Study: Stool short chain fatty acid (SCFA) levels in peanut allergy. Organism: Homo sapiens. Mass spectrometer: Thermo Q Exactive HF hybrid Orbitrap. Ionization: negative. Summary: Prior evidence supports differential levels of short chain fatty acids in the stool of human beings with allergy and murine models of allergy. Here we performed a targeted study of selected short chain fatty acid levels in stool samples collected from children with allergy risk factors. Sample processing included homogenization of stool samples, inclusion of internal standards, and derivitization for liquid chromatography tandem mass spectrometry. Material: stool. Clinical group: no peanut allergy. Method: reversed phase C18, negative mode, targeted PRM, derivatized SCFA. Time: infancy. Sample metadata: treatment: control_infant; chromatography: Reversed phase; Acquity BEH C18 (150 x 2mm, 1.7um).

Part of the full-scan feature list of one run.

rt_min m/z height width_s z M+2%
10.20 392.8698 4.8e3 6 - -
10.21 301.0577 9.5e3 2 - -
10.21 470.0891 7.0e3 3 - -
10.21 491.0868 6.2e3 9 - -
10.21 387.1147 6.0e3 1 - -
10.21 297.2444 1.9e4 7 1 -
10.21 347.1478 8.6e3 4 - -
10.21 169.0862 7.7e3 9 - -
10.21 382.1389 5.7e3 3 - -
10.21 449.1231 5.7e3 3 - -
10.21 342.8729 5.4e3 14 - -
10.21 458.8619 5.3e3 14 - -
10.21 415.1354 5.2e3 2 - -
10.21 165.0548 1.3e4 11 - -
10.21 174.9967 1.1e4 10 - -
10.21 181.0160 6.9e3 11 - -
10.21 385.9391 6.0e3 46 - -
10.21 417.1123 5.3e3 6 - -
10.21 159.9382 4.9e3 5 - -
10.22 235.8599 6.5e3 3 - -
10.22 360.8581 5.0e3 4 - -
10.22 190.0139 6.7e3 2 - -
10.22 236.1038 5.6e3 2 - -
10.22 218.9340 5.0e3 6 - -
10.22 317.1084 4.9e3 2 - -
10.22 179.9020 4.9e3 4 - -
10.23 205.0865 6.8e3 8 - -
10.23 288.9006 5.8e3 46 - -
10.23 171.8312 9.1e3 2 - -
10.23 437.8486 4.9e3 8 - -
10.24 215.1649 6.7e3 5 - -
10.24 229.9370 4.9e3 2 - -
10.24 255.1060 1.9e4 5 - -
10.24 356.1153 7.7e3 21 - -
10.24 219.8451 5.3e3 3 - -
10.24 424.8184 4.8e3 3 - -
10.25 171.8307 6.5e3 3 - -
10.25 397.8260 5.8e3 5 - -
10.25 367.1465 5.7e3 5 - -
10.25 336.8561 5.0e3 5 - -
10.26 442.1120 1.2e4 3 - -
10.26 269.0529 1.4e4 3 - -
10.27 331.1916 1.7e4 3 - -
10.27 299.1322 1.5e4 4 - -
10.27 271.1916 8.1e3 9 - -
10.27 236.8872 5.3e3 4 - -
10.27 237.0766 5.8e3 2 - -
10.27 328.1836 5.3e3 3 - -
10.27 190.8878 4.9e3 2 - -
10.28 171.8311 8.6e3 5 - -
10.28 159.1017 6.0e3 8 - -
10.28 385.8801 5.2e3 2 - -
10.28 337.8891 5.3e3 4 - -
10.28 254.9056 5.2e3 8 - -
10.28 154.0136 5.1e3 6 - -
10.29 297.2437 1.7e4 9 - -
10.29 161.0347 1.4e4 3 - -
10.29 174.9963 1.1e4 9 - -
10.29 287.1866 8.1e3 3 - -
10.29 181.0155 7.0e3 16 - -
10.29 249.9048 6.5e3 22 - -
10.29 199.0970 6.2e3 6 - -
10.29 154.9896 5.9e3 7 - -
10.29 286.9700 5.8e3 7 - -
10.29 193.9261 6.0e3 60 - -
10.29 180.8124 5.5e3 2 - -
10.30 449.1232 7.1e3 4 - -
10.30 337.2022 5.2e3 2 - -
10.30 243.1236 6.9e3 49 - -
10.30 369.1274 6.7e3 5 - -
10.30 225.9154 6.2e3 10 - -
10.31 316.8912 6.8e3 2 - -
10.31 287.9057 6.2e3 18 - -
10.31 382.8615 6.0e3 11 - -
10.31 237.9242 5.1e3 5 - -
10.31 217.9625 1.4e4 3 - -
10.31 463.1389 7.3e3 6 - -
10.31 207.9756 7.3e3 63 - -
10.31 455.1426 5.6e3 10 - -
10.31 396.1545 5.1e3 4 - -
10.31 377.8440 5.0e3 5 - -
10.32 475.1585 2.5e4 3 1 -
10.32 187.1333 1.0e4 8 - -
10.32 274.8857 6.0e3 11 - -
10.32 366.8748 5.0e3 1 - -
10.33 318.0924 1.6e4 3 - -
10.33 329.1599 1.1e4 11 - -
10.33 381.0882 6.1e3 1 - -
10.33 437.8487 5.3e3 3 - -
10.33 265.0307 4.8e3 4 - -
10.33 449.1503 1.4e4 3 - -
10.33 341.1606 9.5e3 7 - -
10.33 282.9535 5.9e3 6 - -
10.33 166.0137 5.1e3 2 - -
10.33 218.9693 1.4e4 1 - -
10.33 315.0736 1.2e4 3 - -
10.34 285.1709 1.2e4 2 - -
10.34 252.8833 6.0e3 10 - -
10.34 387.1147 5.8e3 2 - -
10.34 168.9482 4.8e3 2 - -
10.35 358.1778 8.3e3 9 - -
10.35 430.9285 5.7e3 6 - -
10.36 359.1711 7.0e3 7 - -
10.36 369.1274 5.5e3 4 - -
10.36 213.1492 2.6e4 7 - -
10.36 171.8312 9.1e3 4 - -
10.36 243.9560 5.1e3 6 - -
10.37 281.1371 8.0e3 4 - -
10.37 425.1256 7.0e3 5 - -
10.37 200.9190 6.1e3 12 - -
10.37 387.1347 1.8e4 2 1 35
10.37 357.1556 1.3e4 5 - -
10.37 455.1223 1.0e4 2 - -
10.37 160.9145 5.0e3 1 - -
10.37 459.1344 1.9e4 3 - -
10.37 269.1395 9.7e3 7 - -
10.37 190.8877 5.8e3 5 - -
10.37 166.0137 5.1e3 21 - -
10.38 353.1430 1.5e4 10 - -
10.38 345.9018 6.9e3 9 - -
10.38 403.1011 6.6e3 2 - -
10.38 363.8696 6.4e3 16 - -
10.38 312.1359 6.1e3 3 - -
10.38 414.1538 5.5e3 2 - -
10.38 259.1551 5.0e3 4 - -
10.38 425.1640 2.1e4 3 - -
10.38 315.1602 1.5e4 2 - -
10.38 174.9139 1.2e4 13 - -
10.38 235.8610 9.3e3 13 - -
10.38 287.2230 6.5e3 12 - -
10.38 425.0963 5.9e3 3 - -
10.39 230.9087 5.2e3 7 - -
10.39 261.9192 7.4e3 2 - -
10.39 342.8729 4.9e3 3 - -
10.40 420.1681 2.3e4 2 - -
10.40 361.1660 6.6e3 2 - -
10.41 215.0510 1.6e4 6 - -
10.41 297.2462 1.5e4 3 - -
10.41 423.0995 1.4e4 41 - -
10.41 353.2007 1.4e4 19 - -
10.41 215.1649 1.2e4 5 - -
10.41 171.8308 8.6e3 3 - -
10.41 356.8308 6.3e3 3 - -
10.41 228.9938 5.7e3 12 - -
10.41 336.8560 4.8e3 6 - -
10.42 339.1813 7.6e3 5 - -
10.42 471.2424 6.9e3 3 - -
10.42 437.8486 5.1e3 14 - -
10.42 433.8369 5.1e3 6 - -
10.42 199.1334 5.1e3 5 - -
10.42 257.1395 4.9e3 2 - -
10.42 173.1175 2.5e4 6 - -
10.42 250.0469 8.8e3 2 - -
10.42 370.1413 5.8e3 2 - -
10.43 217.1441 7.8e3 6 - -
10.43 379.0798 9.6e3 2 - -
10.43 182.9879 5.5e3 20 - -
10.43 322.8931 5.0e3 2 - -
10.43 199.0970 5.5e3 6 - -
10.43 275.9062 5.5e3 7 - -
10.43 320.8711 5.0e3 10 - -
10.43 181.9312 4.8e3 2 - -
10.44 297.0611 2.1e4 14 - -
10.44 339.9086 7.6e3 20 - -
10.44 159.1017 5.4e3 5 - -
10.44 213.0223 6.3e3 54 - -
10.44 153.9323 5.9e3 4 - -
10.44 411.8549 5.5e3 10 - -
10.44 345.9018 5.1e3 15 - -
10.45 401.1229 6.7e3 14 - -
10.45 428.1144 6.4e3 24 - -
10.45 369.1274 5.9e3 11 - -
10.46 339.1272 7.3e3 8 - -
10.46 255.0332 5.3e3 9 - -
10.46 371.1898 2.5e4 3 1 -
10.46 174.9960 1.2e4 4 - -
10.46 460.0864 1.1e4 34 - -
10.46 235.9902 8.9e3 8 - -
10.46 367.1466 5.7e3 12 - -
10.46 397.8260 5.4e3 5 - -
10.47 382.1309 1.8e4 31 - -
10.47 277.9064 5.5e3 12 - -
10.47 377.8440 5.4e3 5 - -
10.47 367.1363 1.6e4 26 - -
10.47 267.1438 1.4e4 13 - -
10.47 299.1864 1.3e4 8 - -
10.47 358.8611 6.6e3 34 - -
10.47 185.0060 6.0e3 23 - -
10.47 411.1336 5.1e3 13 - -
10.47 237.9242 5.0e3 2 - -
10.47 172.8295 4.9e3 16 - -
10.48 171.8311 9.1e3 5 - -
10.48 323.9004 6.9e3 24 - -
10.48 327.2176 7.7e3 8 - -
10.48 341.1605 5.8e3 5 - -
10.48 491.0868 5.6e3 13 - -
10.48 257.1395 5.4e3 6 - -
10.49 356.1152 8.4e3 14 - -
10.49 397.2232 6.8e3 4 - -
10.49 334.1207 2.2e4 3 - -
